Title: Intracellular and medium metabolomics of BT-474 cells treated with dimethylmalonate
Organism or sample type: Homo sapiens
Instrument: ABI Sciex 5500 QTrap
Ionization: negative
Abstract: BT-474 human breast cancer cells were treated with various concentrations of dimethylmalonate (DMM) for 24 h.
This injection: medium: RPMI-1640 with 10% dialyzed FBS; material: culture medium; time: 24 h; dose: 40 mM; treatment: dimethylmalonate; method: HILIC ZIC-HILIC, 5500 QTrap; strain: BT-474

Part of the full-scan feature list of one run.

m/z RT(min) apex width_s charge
93.035 0.98 4.0e2 10 -
269.249 1.35 2.6e4 17 -
255.230 1.36 5.9e5 13 -
253.217 1.36 2.9e5 11 -
227.202 1.36 2.7e4 11 -
93.035 1.44 2.6e3 6 -
78.960 1.53 3.1e2 5 -
93.035 1.75 2.1e6 5 -
195.045 1.75 1.3e6 5 -
78.960 1.80 4.6e2 7 -
93.035 2.48 3.5e5 10 -
195.045 2.48 2.2e5 10 -
88.052 2.51 4.8e4 4 -
78.960 2.53 3.1e2 8 -
73.030 2.58 9.4e6 8 -
88.052 2.72 3.9e4 12 -
93.035 2.98 1.6e3 6 -
71.014 3.23 1.3e5 10 -
87.009 3.23 8.2e4 11 -
78.960 3.26 3.9e2 7 -
59.014 3.53 6.9e5 120 -
87.009 3.78 4.9e2 13 -
147.045 3.80 1.2e6 11 -
78.960 3.93 4.3e2 6 -
78.960 4.09 4.9e2 4 -
78.960 4.21 5.6e2 8 -
44.998 4.23 7.1e5 120 -
78.960 4.26 5.6e2 8 -
78.960 4.27 3.1e2 7 -
78.960 4.45 4.3e2 9 -
78.960 4.45 3.9e2 5 -
78.960 4.57 4.3e2 3 -
408.011 4.65 4.7e2 4 -
408.011 4.72 4.0e2 6 -
78.960 4.80 1.7e3 7 -
78.960 5.12 6.6e2 4 -
78.960 5.18 3.7e2 14 -
78.960 5.28 1.1e3 4 -
78.960 5.29 3.1e2 5 -
78.960 5.48 5.0e2 9 -
78.960 5.50 7.9e2 5 -
79.957 5.53 1.0e3 8 -
78.960 5.71 6.1e2 8 -
78.960 5.74 5.0e2 14 -
78.960 5.85 4.1e2 4 -
99.009 5.99 2.8e3 23 -
79.957 6.00 1.6e3 4 -
272.900 6.07 1.1e3 3 -
408.011 6.07 1.3e2 14 -
78.960 6.09 9.9e2 5 -
88.040 6.14 3.4e4 17 -
115.004 6.16 1.4e3 4 -
120.012 6.18 2.5e4 23 -
78.960 6.18 6.1e2 15 -
88.040 6.30 3.3e5 7 -
78.960 6.30 4.9e2 5 -
88.040 6.34 3.2e5 4 -
88.040 6.37 2.5e5 3 -
102.056 6.39 9.1e6 11 -
128.035 6.39 3.8e6 9 -
79.957 6.46 2.1e6 8 -
88.040 6.63 4.6e6 4 -
115.004 6.65 1.3e6 7 -
88.040 6.66 4.8e6 10 -
115.004 6.68 7.2e5 7 -
87.009 6.72 5.8e3 14 -
78.960 6.79 5.1e2 11 -
73.033 6.92 3.5e5 9 -
99.009 6.92 4.0e4 9 -
78.960 6.94 6.9e2 8 -
128.035 7.03 2.7e3 9 -
74.007 7.25 9.4e5 11 -
120.012 7.27 3.2e6 12 -
115.004 7.48 3.1e5 10 -
71.014 7.50 1.4e5 10 -
78.960 7.81 9.6e2 15 -
173.009 8.25 3.7e3 43 -
111.009 8.27 3.5e4 45 -
71.014 8.38 4.8e4 28 -
99.009 8.42 2.6e3 9 -
111.009 8.79 6.3e4 30 -
408.011 8.96 8.0e1 12 -
173.009 9.15 5.5e3 102 -
131.083 12.84 4.4e6 18 -
156.078 12.84 3.1e5 17 -
